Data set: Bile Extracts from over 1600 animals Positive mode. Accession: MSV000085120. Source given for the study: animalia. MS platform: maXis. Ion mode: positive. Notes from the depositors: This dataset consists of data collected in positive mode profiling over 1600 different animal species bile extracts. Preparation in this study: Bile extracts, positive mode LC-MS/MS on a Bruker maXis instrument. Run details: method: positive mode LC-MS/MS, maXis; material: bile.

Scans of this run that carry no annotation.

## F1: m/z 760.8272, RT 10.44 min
- '144.0788': 6
- '158.9663': 31
- '176.0645': 6
- '181.0774': 7
- '184.0812': 6
- '200.9564': 8
- '216.9214': 56
- '218.9206': 17
- '223.0649': 6
- '225.0477': 9
- '226.9138': 10
- '226.9507': 100
- '237.0749': 51
- '238.0836': 11
- '294.9415': 10
- '329.2447': 7
- '352.8784': 24
- '354.8973': 7
- '355.0288': 10
- '355.0721': 13
- '355.3020': 6
- '420.8946': 9

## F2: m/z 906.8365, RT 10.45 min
- '158.9659': 10
- '176.0652': 4
- '200.9545': 4
- '216.9283': 7
- '226.9509': 100
- '228.1434': 4
- '243.9118': 3
- '268.9670': 4
- '270.9463': 3
- '294.9313': 8
- '295.9448': 3
- '362.9267': 24
- '398.9863': 3
- '430.7709': 4
- '430.9144': 26
- '431.9279': 5
- '498.8917': 4
- '836.4802': 4
- '836.5565': 4
- '836.6618': 14
- '837.6729': 14
- '838.6757': 4

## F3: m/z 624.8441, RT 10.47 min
- '158.9632': 31
- '162.0468': 7
- '204.9601': 4
- '216.9209': 51
- '217.1234': 4
- '218.9173': 15
- '226.9070': 9
- '226.9503': 50
- '283.2701': 4
- '351.9588': 5
- '364.2437': 4
- '371.9720': 4
- '413.9810': 5
- '455.9806': 5
- '476.0040': 6
- '477.9830': 11
- '540.0008': 23
- '558.0244': 4
- '559.0121': 5
- '622.0240': 100
- '622.9780': 8
- '623.0282': 18

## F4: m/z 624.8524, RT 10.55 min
- '158.9646': 18
- '216.9232': 68
- '218.9192': 8
- '226.8829': 7
- '226.9528': 80
- '269.2244': 5
- '281.0019': 5
- '284.9977': 5
- '292.9290': 8
- '352.8969': 5
- '353.9545': 6
- '355.0231': 5
- '373.9657': 5
- '395.9615': 5
- '414.9524': 5
- '476.0016': 8
- '477.9885': 14
- '539.9404': 5
- '540.0046': 27
- '558.0134': 8
- '622.0346': 100
- '623.0417': 23

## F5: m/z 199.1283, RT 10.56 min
- '95.0623': 6
- '153.0495': 13
- '169.0772': 31
- '170.0901': 9
- '181.0637': 11
- '181.1158': 100
- '182.1211': 15
- '185.1196': 6

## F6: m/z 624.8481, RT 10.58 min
- '147.0010': 5
- '158.9651': 32
- '200.9535': 6
- '216.9236': 44
- '218.9100': 6
- '218.9309': 5
- '226.9512': 70
- '240.9199': 4
- '283.2660': 4
- '286.9846': 6
- '294.9328': 4
- '299.1838': 5
- '331.9542': 8
- '393.9627': 6
- '413.9808': 8
- '455.9828': 5
- '475.9715': 5
- '477.9988': 10
- '540.0147': 13
- '557.9903': 7
- '622.0289': 100
- '623.0342': 16

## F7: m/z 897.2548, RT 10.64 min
- '135.0006': 7
- '158.9578': 6
- '167.0415': 6
- '216.9249': 25
- '218.9213': 8
- '226.9485': 51
- '239.0976': 7
- '285.0047': 6
- '294.9206': 6
- '299.0569': 9
- '300.0561': 8
- '352.9084': 7
- '356.0747': 10
- '357.0692': 6
- '359.0406': 9
- '360.0341': 8
- '362.9232': 6
- '420.8789': 10
- '422.8792': 8
- '429.0719': 6
- '837.6586': 6
- '897.2542': 100

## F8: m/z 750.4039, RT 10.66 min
- '158.9640': 4
- '216.9220': 8
- '217.9307': 3
- '226.9500': 9
- '270.9774': 3
- '284.9041': 2
- '616.5505': 2
- '653.2435': 2
- '693.2261': 2
- '693.3534': 3
- '694.3181': 3
- '695.3439': 2
- '709.1747': 4
- '709.3744': 100
- '710.2222': 3
- '710.3777': 47
- '711.3740': 61
- '712.3832': 17
- '713.3895': 4
- '750.4063': 2

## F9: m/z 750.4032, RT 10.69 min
- '693.3485': 3
- '709.3764': 100
- '710.3806': 48
- '711.2366': 3
- '711.3755': 51
- '712.3768': 15
- '713.3889': 4
- '750.3930': 3

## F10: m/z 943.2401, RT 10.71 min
- '158.9641': 10
- '223.0632': 4
- '226.9497': 26
- '227.9544': 4
- '237.0533': 6
- '237.0778': 8
- '238.0798': 5
- '239.0714': 5
- '270.9852': 8
- '285.0134': 4
- '299.0643': 5
- '301.0587': 8
- '355.0683': 11
- '356.0597': 10
- '357.0603': 5
- '358.0679': 4
- '359.0216': 8
- '360.0282': 4
- '361.0209': 5
- '373.0987': 7
- '374.0779': 4
- '943.2423': 100

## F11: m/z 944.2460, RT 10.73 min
- '149.0287': 7
- '158.9609': 18
- '160.0353': 8
- '200.9459': 11
- '216.9099': 9
- '216.9309': 8
- '225.0462': 10
- '226.9536': 71
- '227.9525': 9
- '237.0732': 8
- '239.0802': 13
- '241.0820': 9
- '270.9804': 15
- '294.9357': 8
- '299.0434': 8
- '301.0505': 9
- '312.0959': 8
- '355.0620': 11
- '356.0658': 10
- '361.0105': 8
- '464.9155': 21
- '944.2402': 100

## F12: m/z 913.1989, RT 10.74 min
- '158.9604': 9
- '216.9096': 6
- '218.9162': 5
- '225.0357': 6
- '225.0580': 7
- '226.0066': 7
- '226.0522': 5
- '226.9506': 42
- '243.9468': 6
- '294.9382': 6
- '297.0878': 6
- '298.0248': 8
- '299.0647': 11
- '303.0193': 8
- '312.0356': 10
- '355.0687': 6
- '356.0784': 12
- '357.0614': 9
- '359.0339': 8
- '372.0845': 6
- '373.2437': 6
- '913.1888': 100

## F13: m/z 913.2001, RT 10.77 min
- '223.0573': 3
- '224.0641': 2
- '225.0428': 2
- '226.9488': 2
- '285.0126': 2
- '299.0593': 5
- '300.0578': 2
- '301.0542': 4
- '355.0659': 10
- '356.0749': 7
- '357.0647': 6
- '359.0304': 4
- '360.0245': 2
- '361.0264': 3
- '371.0992': 4
- '372.1011': 3
- '373.0840': 2
- '373.1006': 2
- '374.0766': 2
- '430.0838': 3
- '431.0902': 2
- '913.1973': 100

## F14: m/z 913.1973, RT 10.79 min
- '223.0575': 3
- '226.9519': 4
- '285.0076': 3
- '297.0771': 3
- '299.0465': 5
- '300.0612': 4
- '301.0677': 2
- '303.0245': 2
- '355.0683': 7
- '356.0637': 6
- '357.0700': 7
- '358.0716': 2
- '359.0258': 4
- '360.0332': 3
- '361.0243': 2
- '371.0950': 2
- '372.0989': 3
- '373.0956': 5
- '374.0836': 2
- '429.0875': 3
- '430.0946': 3
- '913.1957': 100

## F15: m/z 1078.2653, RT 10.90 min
- '223.0617': 3
- '226.9509': 5
- '299.0554': 5
- '355.0707': 13
- '356.0704': 7
- '357.0631': 6
- '358.0753': 3
- '359.0288': 6
- '360.0252': 5
- '361.0284': 4
- '371.0858': 4
- '372.0599': 2
- '372.1025': 4
- '373.0646': 4
- '373.1002': 4
- '374.0841': 3
- '429.0768': 2
- '430.0811': 4
- '431.0870': 5
- '432.0713': 2
- '447.1121': 2
- '1078.2716': 100

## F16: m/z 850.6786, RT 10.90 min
- '158.9599': 7
- '204.0210': 6
- '216.9231': 7
- '226.9458': 13
- '290.9641': 4
- '330.8996': 4
- '376.9537': 4
- '688.5543': 4
- '714.9728': 4
- '781.5302': 4
- '850.6677': 100

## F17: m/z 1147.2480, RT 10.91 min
- '467.1013': 16
- '469.1061': 13
- '507.0952': 15
- '541.1231': 100
- '542.1187': 55
- '543.1185': 51
- '581.1152': 39
- '582.1053': 19
- '583.1031': 16
- '584.0962': 8
- '615.1370': 30
- '616.1274': 19
- '617.1334': 16
- '655.1227': 16
- '656.1295': 12
- '1077.2623': 29
- '1078.2642': 53
- '1079.2775': 34
- '1080.1686': 8
- '1080.2596': 39
- '1081.2103': 12
- '1081.2611': 23

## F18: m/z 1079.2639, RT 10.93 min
- '299.0647': 2
- '300.0584': 2
- '301.0609': 3
- '355.0409': 3
- '355.0722': 6
- '356.0663': 5
- '357.0661': 4
- '358.9996': 2
- '359.0257': 3
- '360.0240': 2
- '361.0287': 3
- '371.0982': 3
- '372.0849': 2
- '429.0897': 2
- '431.0879': 3
- '1076.9607': 3
- '1077.0222': 3
- '1077.2637': 96
- '1079.2642': 100

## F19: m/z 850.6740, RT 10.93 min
- '159.0616': 2
- '176.0694': 2
- '226.9502': 9
- '270.9760': 3
- '271.1810': 2
- '309.9960': 2
- '370.9659': 2
- '660.6197': 2
- '850.6772': 100

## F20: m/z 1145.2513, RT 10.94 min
- '467.0916': 32
- '468.0877': 13
- '469.1067': 14
- '507.0943': 12
- '541.1180': 100
- '542.1279': 44
- '543.1214': 39
- '544.1107': 15
- '581.1193': 48
- '583.1216': 14
- '615.1358': 36
- '616.1443': 19
- '617.0687': 13
- '617.1397': 14
- '656.1194': 12
- '1077.1836': 15
- '1077.2576': 34
- '1078.2761': 36
- '1079.2618': 34
- '1080.2200': 19
- '1080.2679': 25
- '1081.2706': 13

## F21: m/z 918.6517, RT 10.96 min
- '104.9939': 4
- '134.9904': 4
- '158.9555': 5
- '216.9249': 6
- '226.9473': 31
- '270.9883': 4
- '294.9469': 4
- '309.1674': 4
- '314.0319': 4
- '660.5786': 4
- '850.4737': 8
- '850.6704': 100
- '851.6780': 63
- '851.7924': 5
- '852.5924': 4
- '852.6671': 13
- '853.6291': 4
- '853.7135': 6
- '872.6569': 4
- '873.6557': 4

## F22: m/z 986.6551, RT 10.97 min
- '175.0336': 5
- '184.9572': 4
- '216.9282': 7
- '226.9439': 22
- '227.9604': 6
- '243.9445': 6
- '362.8945': 4
- '362.9287': 7
- '657.0059': 4
- '850.4473': 6
- '850.5659': 11
- '850.6726': 100
- '851.6522': 36
- '851.6690': 36
- '852.6809': 13
- '923.7114': 5

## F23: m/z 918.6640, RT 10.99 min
- '158.9681': 8
- '176.0664': 5
- '226.8853': 5
- '226.9540': 41
- '256.9707': 5
- '303.0901': 4
- '312.0538': 4
- '430.9106': 6
- '443.0301': 4
- '848.5060': 5
- '850.5182': 12
- '850.6739': 100
- '851.6805': 62
- '852.5773': 5
- '852.6689': 12
- '853.6876': 6
- '872.6445': 4
- '873.6525': 5
- '915.2084': 5

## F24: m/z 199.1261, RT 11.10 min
- '118.0357': 5
- '118.0713': 5
- '153.0277': 8
- '153.0527': 13
- '153.0871': 8
- '155.0211': 6
- '159.0591': 6
- '168.0902': 5
- '169.0418': 12
- '169.0796': 22
- '173.0326': 5
- '181.0736': 5
- '181.1139': 100
- '182.0991': 16
- '182.1105': 16

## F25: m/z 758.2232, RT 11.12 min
- '167.0549': 49
- '216.9059': 10
- '225.0385': 38
- '226.9507': 33
- '239.0923': 58
- '240.0943': 17
- '281.0492': 12
- '285.0057': 13
- '299.0590': 100
- '300.0578': 25
- '301.0560': 22
- '344.9760': 13
- '355.0701': 32
- '356.0670': 10
- '359.0250': 65
- '360.0257': 18
- '361.0273': 12
- '415.0347': 38
- '416.0404': 10
- '429.0899': 25
- '430.0873': 10
- '503.1124': 17

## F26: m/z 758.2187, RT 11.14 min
- '149.0437': 9
- '167.0540': 49
- '168.0566': 11
- '225.0393': 30
- '226.9511': 9
- '239.0931': 59
- '240.0956': 13
- '281.0491': 13
- '285.0078': 12
- '299.0596': 100
- '300.0592': 30
- '301.0561': 14
- '344.9706': 11
- '355.0664': 28
- '356.0681': 8
- '359.0264': 60
- '360.0259': 17
- '361.0220': 12
- '415.0355': 31
- '416.0338': 10
- '429.0833': 16
- '503.1021': 9

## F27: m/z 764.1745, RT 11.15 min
- '167.0549': 20
- '169.0516': 6
- '216.9231': 7
- '225.0426': 7
- '226.0445': 4
- '226.9504': 16
- '239.0936': 14
- '240.0925': 5
- '241.0918': 5
- '299.0581': 18
- '300.0650': 12
- '301.0592': 15
- '302.0568': 6
- '344.9718': 5
- '357.0645': 6
- '359.0255': 8
- '360.0240': 8
- '361.0207': 15
- '362.0277': 7
- '417.0305': 5
- '430.0753': 4
- '764.1782': 100

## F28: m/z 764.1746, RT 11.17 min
- '158.9617': 4
- '167.0546': 16
- '168.0548': 5
- '169.0520': 7
- '216.9164': 5
- '225.0443': 7
- '226.0458': 4
- '226.9490': 11
- '239.0939': 8
- '240.0906': 5
- '241.0917': 6
- '299.0610': 22
- '300.0648': 11
- '301.0568': 14
- '302.0595': 6
- '357.0646': 7
- '359.0342': 8
- '360.0268': 7
- '361.0217': 17
- '362.0235': 5
- '417.0267': 4
- '764.1746': 100

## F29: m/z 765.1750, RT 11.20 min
- '135.0050': 5
- '158.9662': 6
- '167.0534': 8
- '169.0522': 4
- '216.9137': 5
- '218.9189': 7
- '226.0466': 4
- '226.9509': 13
- '228.9429': 4
- '299.0529': 7
- '300.0574': 5
- '301.0576': 8
- '302.0631': 6
- '303.0604': 5
- '344.0148': 3
- '359.0288': 4
- '361.0259': 8
- '362.0273': 3
- '362.9291': 3
- '373.0777': 3
- '763.1750': 100
- '765.1776': 48

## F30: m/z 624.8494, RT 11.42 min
- '135.0083': 6
- '158.9475': 11
- '158.9652': 25
- '176.0617': 5
- '200.9297': 6
- '200.9576': 6
- '204.0666': 7
- '216.9216': 37
- '217.0771': 8
- '218.9242': 15
- '218.9948': 5
- '226.9494': 39
- '228.0584': 5
- '283.2596': 5
- '286.9951': 5
- '351.9619': 6
- '475.9682': 6
- '477.9980': 7
- '539.9861': 10
- '558.0262': 6
- '622.0255': 100
- '623.0355': 17

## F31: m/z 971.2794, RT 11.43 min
- '158.9606': 12
- '200.9545': 11
- '216.9176': 9
- '226.9511': 100
- '294.9028': 8
- '294.9397': 16
- '298.0468': 10
- '299.0515': 7
- '299.0753': 8
- '300.0642': 10
- '355.0821': 11
- '356.0721': 15
- '357.0119': 8
- '357.0671': 14
- '359.0081': 15
- '360.0239': 11
- '362.9284': 34
- '430.0773': 10
- '430.9072': 42
- '446.1317': 9
- '498.8948': 13
- '971.2838': 59

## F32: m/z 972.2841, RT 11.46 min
- '158.9722': 11
- '226.9508': 100
- '270.9785': 5
- '292.9285': 6
- '294.9355': 13
- '299.0079': 8
- '362.8551': 6
- '362.9294': 28
- '366.0136': 5
- '406.9701': 5
- '411.1503': 5
- '420.8758': 7
- '430.9088': 40
- '437.1754': 6
- '438.1952': 6
- '493.0543': 5
- '493.9058': 5
- '498.8827': 18
- '551.1650': 5
- '566.9016': 8
- '634.8879': 10
- '670.6215': 5

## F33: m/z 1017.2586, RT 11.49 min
- '158.9598': 12
- '223.0617': 11
- '226.9220': 15
- '226.9493': 75
- '227.9590': 11
- '237.0832': 28
- '238.0629': 13
- '238.0842': 13
- '239.0913': 10
- '270.9734': 23
- '285.0124': 15
- '299.0535': 12
- '300.0433': 11
- '355.0652': 42
- '356.0525': 21
- '357.0594': 18
- '359.0288': 30
- '360.0012': 12
- '371.1039': 20
- '431.0682': 11
- '445.1057': 11
- '1017.2564': 100

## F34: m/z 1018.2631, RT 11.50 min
- '158.9596': 10
- '167.0574': 10
- '200.9508': 14
- '226.9494': 66
- '237.0749': 12
- '239.0656': 18
- '270.9756': 19
- '299.0571': 9
- '300.0660': 10
- '301.0429': 11
- '355.0653': 12
- '356.0653': 19
- '359.0201': 14
- '360.0160': 10
- '362.9142': 9
- '406.9538': 9
- '430.0722': 10
- '430.9099': 10
- '431.0772': 15
- '472.9422': 9
- '474.9193': 9
- '1018.2515': 100

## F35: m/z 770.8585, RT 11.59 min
- '158.9648': 19
- '226.9503': 100
- '294.9389': 11
- '295.9321': 3
- '362.9223': 10
- '430.9170': 8

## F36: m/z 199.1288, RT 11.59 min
- '123.0284': 7
- '138.1300': 5
- '153.0473': 11
- '169.0457': 5
- '169.0768': 20
- '170.0879': 12
- '171.1003': 5
- '181.0709': 8
- '181.1144': 100
- '182.1133': 19

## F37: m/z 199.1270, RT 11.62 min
- '123.0465': 6
- '137.0562': 6
- '153.0477': 19
- '169.0361': 12
- '169.0741': 9
- '171.0392': 4
- '171.0946': 4
- '173.0405': 6
- '181.1162': 100
- '182.1056': 9
- '183.1120': 13

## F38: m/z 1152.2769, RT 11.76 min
- '226.9441': 13
- '270.9897': 8
- '300.0564': 7
- '355.0704': 15
- '356.0683': 20
- '357.0665': 15
- '358.0706': 6
- '359.0192': 16
- '362.9088': 7
- '371.0954': 16
- '372.0766': 7
- '372.1069': 13
- '373.0967': 10
- '374.0788': 7
- '429.0902': 9
- '430.0721': 11
- '430.9041': 7
- '431.0851': 9
- '448.1094': 6
- '472.9033': 8
- '474.9373': 10
- '1152.2822': 100

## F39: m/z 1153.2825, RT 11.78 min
- '158.9625': 8
- '226.9487': 11
- '270.9700': 6
- '299.0393': 7
- '301.0631': 6
- '355.0648': 12
- '356.0687': 10
- '357.0704': 9
- '358.0621': 5
- '360.0376': 5
- '362.9224': 5
- '371.0845': 9
- '372.0912': 6
- '373.0882': 9
- '375.0883': 7
- '430.0695': 5
- '430.8547': 5
- '430.9168': 6
- '431.0905': 9
- '447.0952': 5
- '1151.2776': 79
- '1153.2845': 100

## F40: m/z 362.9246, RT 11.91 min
- '156.9923': 5
- '158.9332': 13
- '158.9640': 100
- '160.0342': 7
- '180.1472': 6
- '222.1749': 5
- '226.9476': 27
- '242.1567': 5
- '297.1161': 5
- '360.2290': 6
- '360.3593': 6
- '361.1378': 13
- '361.2154': 5

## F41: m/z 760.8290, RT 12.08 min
- '158.9631': 21
- '177.0746': 4
- '184.0736': 7
- '200.9508': 9
- '216.9188': 44
- '218.9191': 24
- '226.9481': 100
- '242.9455': 5
- '270.9846': 4
- '284.9077': 5
- '294.9331': 15
- '312.0250': 6
- '352.8956': 21
- '353.9027': 4
- '354.8926': 12
- '362.9273': 5
- '420.8778': 6
- '422.8824': 7
- '487.9802': 5
- '689.5888': 7
- '689.6230': 17
- '690.6080': 12

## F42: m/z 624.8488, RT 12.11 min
- '125.9901': 4
- '158.9639': 38
- '175.0319': 5
- '200.9542': 16
- '216.9209': 48
- '218.9122': 12
- '226.9505': 69
- '284.9106': 5
- '309.9553': 6
- '331.9643': 5
- '333.9419': 4
- '393.9671': 5
- '415.9936': 7
- '455.9801': 7
- '477.9922': 5
- '539.9473': 5
- '540.0132': 15
- '541.0117': 4
- '558.0217': 4
- '622.0272': 100
- '623.0305': 25
- '623.3356': 5

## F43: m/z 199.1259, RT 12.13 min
- '95.0659': 3
- '121.0237': 3
- '123.0121': 2
- '123.0265': 3
- '123.0428': 3
- '137.0112': 2
- '141.0473': 3
- '148.9726': 6
- '153.0485': 9
- '153.0828': 2
- '154.0600': 2
- '155.0476': 5
- '169.0430': 6
- '169.0827': 14
- '169.1312': 2
- '170.0417': 3
- '171.0807': 3
- '181.0545': 2
- '181.1143': 100
- '182.1179': 10
- '183.1165': 4
- '185.1214': 3

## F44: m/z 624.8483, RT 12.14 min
- '158.9657': 16
- '200.9569': 6
- '216.9247': 24
- '218.9224': 10
- '226.9524': 51
- '294.9371': 3
- '331.9514': 4
- '352.9023': 3
- '393.9442': 4
- '393.9717': 5
- '413.9706': 3
- '415.9666': 3
- '455.9943': 4
- '476.0095': 3
- '477.9501': 3
- '477.9949': 6
- '539.9925': 16
- '541.0167': 7
- '558.0074': 6
- '621.8235': 4
- '622.0319': 100
- '623.0304': 17

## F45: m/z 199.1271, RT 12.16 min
- '97.0763': 4
- '123.0344': 4
- '132.9632': 2
- '137.0603': 2
- '148.9747': 10
- '150.9736': 8
- '153.0517': 8
- '153.0882': 5
- '154.0511': 6
- '156.0447': 2
- '169.0440': 6
- '169.0762': 25
- '170.0815': 3
- '171.0782': 3
- '171.0991': 2
- '181.1160': 100
- '182.1160': 15
- '183.0794': 2
- '183.1175': 3
- '199.1291': 2

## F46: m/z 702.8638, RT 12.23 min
- '158.9639': 23
- '184.0724': 100
- '185.0747': 5
- '226.9508': 96
- '227.9532': 3
- '294.9401': 3
- '362.9242': 8
- '430.9146': 4

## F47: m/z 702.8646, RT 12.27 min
- '158.9639': 21
- '184.0734': 93
- '185.0747': 4
- '226.9507': 100
- '227.9560': 3
- '294.9347': 3
- '362.9233': 10
- '430.9130': 5

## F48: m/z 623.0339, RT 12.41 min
- '287.9433': 5
- '289.9442': 8
- '291.9369': 7
- '329.9560': 6
- '331.9558': 13
- '349.9639': 5
- '351.9612': 9
- '353.9593': 5
- '371.9675': 5
- '373.9683': 6
- '393.9648': 20
- '395.9568': 5
- '413.9756': 18
- '415.9677': 14
- '455.9880': 17
- '457.9798': 9
- '475.9924': 19
- '477.9889': 35
- '540.0058': 100
- '541.0024': 13
- '558.0169': 24
- '623.0322': 77

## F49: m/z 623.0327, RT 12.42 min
- '289.9402': 11
- '311.9492': 6
- '329.9616': 5
- '331.9512': 14
- '333.9491': 7
- '351.9604': 11
- '353.9495': 7
- '373.9674': 8
- '393.9701': 30
- '395.9620': 6
- '411.9764': 5
- '413.9761': 18
- '415.9750': 16
- '455.9865': 20
- '457.9863': 7
- '475.9934': 22
- '477.9911': 37
- '478.9873': 7
- '540.0075': 100
- '541.0087': 12
- '558.0189': 38
- '623.0325': 86

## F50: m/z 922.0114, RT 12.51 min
- '224.8761': 2
- '250.9456': 3
- '278.8993': 2
- '282.8556': 3
- '282.8850': 4
- '297.0549': 2
- '301.1401': 14
- '302.1425': 4
- '378.8665': 2
- '432.8647': 2
- '565.9510': 2
- '644.0239': 2
- '735.5253': 2
- '854.0844': 2
- '922.0178': 100

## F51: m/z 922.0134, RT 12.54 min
- '159.0677': 2
- '282.8665': 3
- '301.0846': 2
- '301.1369': 21
- '302.1376': 3
- '314.8675': 4
- '415.9774': 2
- '644.0054': 2
- '659.8365': 2
- '671.0600': 2
- '677.9526': 2
- '705.9508': 2
- '705.9872': 4
- '711.3695': 2
- '721.9698': 2
- '744.0835': 2
- '789.9865': 3
- '820.3784': 3
- '822.1917': 2
- '881.1219': 2
- '895.3444': 2
- '922.0164': 100

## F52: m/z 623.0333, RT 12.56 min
- '287.9461': 5
- '289.9449': 10
- '290.9262': 5
- '291.9358': 5
- '311.9484': 5
- '331.9518': 15
- '349.9605': 4
- '351.9607': 10
- '353.9547': 5
- '373.9635': 5
- '393.9669': 22
- '413.9757': 19
- '415.9730': 16
- '455.9852': 20
- '457.9831': 5
- '475.9933': 24
- '477.9879': 40
- '478.9809': 6
- '540.0075': 100
- '541.0114': 11
- '558.0186': 31
- '623.0324': 85

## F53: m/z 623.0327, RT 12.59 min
- '269.9343': 4
- '287.9483': 6
- '289.9425': 9
- '291.9361': 4
- '309.9479': 5
- '331.9541': 10
- '351.9590': 8
- '373.9665': 4
- '393.9699': 23
- '395.9624': 4
- '413.9765': 14
- '415.9734': 13
- '455.9850': 19
- '457.9812': 7
- '475.9924': 23
- '477.9883': 38
- '478.9923': 5
- '540.0067': 100
- '541.0081': 10
- '558.0148': 35
- '559.0209': 4
- '623.0317': 98

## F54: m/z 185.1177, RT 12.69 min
- '96.9352': 14
- '97.9702': 37
- '107.9477': 10
- '113.9628': 38
- '114.9543': 14
- '116.9714': 38
- '117.9582': 10
- '117.9795': 16
- '118.9474': 17
- '126.9697': 10
- '130.9670': 15
- '131.9746': 100
- '132.9620': 17
- '133.9795': 10
- '136.9540': 23
- '148.9671': 59
- '149.9834': 12
- '150.9576': 41
- '154.9600': 15
- '155.9727': 10
- '159.9706': 26
- '171.9834': 11

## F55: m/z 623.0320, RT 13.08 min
- '125.9927': 5
- '269.9355': 6
- '289.9438': 9
- '290.9274': 5
- '291.9416': 5
- '331.9527': 13
- '351.9590': 10
- '353.9544': 5
- '373.9651': 6
- '393.9706': 21
- '413.9768': 16
- '415.9732': 15
- '455.9863': 19
- '457.9823': 8
- '475.9940': 24
- '477.9885': 44
- '478.9775': 6
- '540.0062': 100
- '541.0090': 12
- '558.0158': 34
- '559.0162': 5
- '623.0317': 93

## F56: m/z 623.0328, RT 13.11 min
- '269.9341': 4
- '287.9483': 5
- '289.9410': 6
- '290.9270': 4
- '331.9536': 13
- '351.9616': 7
- '353.9546': 5
- '373.9647': 5
- '393.9704': 25
- '395.9674': 5
- '413.9781': 13
- '415.9727': 15
- '455.9873': 22
- '457.9841': 7
- '475.9935': 24
- '477.9895': 39
- '478.9883': 5
- '540.0063': 100
- '541.0111': 13
- '558.0173': 35
- '559.0174': 4
- '623.0321': 97

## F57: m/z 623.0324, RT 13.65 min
- '287.9487': 4
- '289.9433': 7
- '290.9259': 4
- '291.9350': 4
- '311.9441': 4
- '331.9541': 11
- '351.9582': 9
- '353.9534': 5
- '373.9669': 5
- '393.9688': 24
- '395.9674': 5
- '413.9763': 15
- '415.9713': 16
- '455.9870': 21
- '457.9837': 6
- '475.9929': 22
- '477.9883': 38
- '478.9830': 5
- '540.0070': 100
- '541.0083': 12
- '558.0169': 35
- '623.0302': 91

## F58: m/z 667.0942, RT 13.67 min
- '359.0237': 2
- '393.9702': 3
- '540.0048': 11
- '557.9579': 3
- '558.0121': 5
- '621.8912': 4
- '622.0308': 100
- '623.0408': 16
- '624.0170': 3

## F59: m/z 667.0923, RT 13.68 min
- '393.9767': 3
- '415.9676': 2
- '477.9580': 2
- '478.0004': 3
- '540.0085': 14
- '558.0139': 7
- '621.8617': 4
- '622.0264': 100
- '623.0309': 12
- '624.0498': 2

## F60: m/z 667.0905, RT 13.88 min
- '359.0183': 2
- '359.0419': 3
- '393.9723': 2
- '415.9023': 3
- '455.9697': 3
- '477.9846': 3
- '540.0045': 10
- '558.0007': 5
- '602.0228': 2
- '622.0306': 100
- '622.9434': 4
- '623.0287': 16
- '624.0350': 4
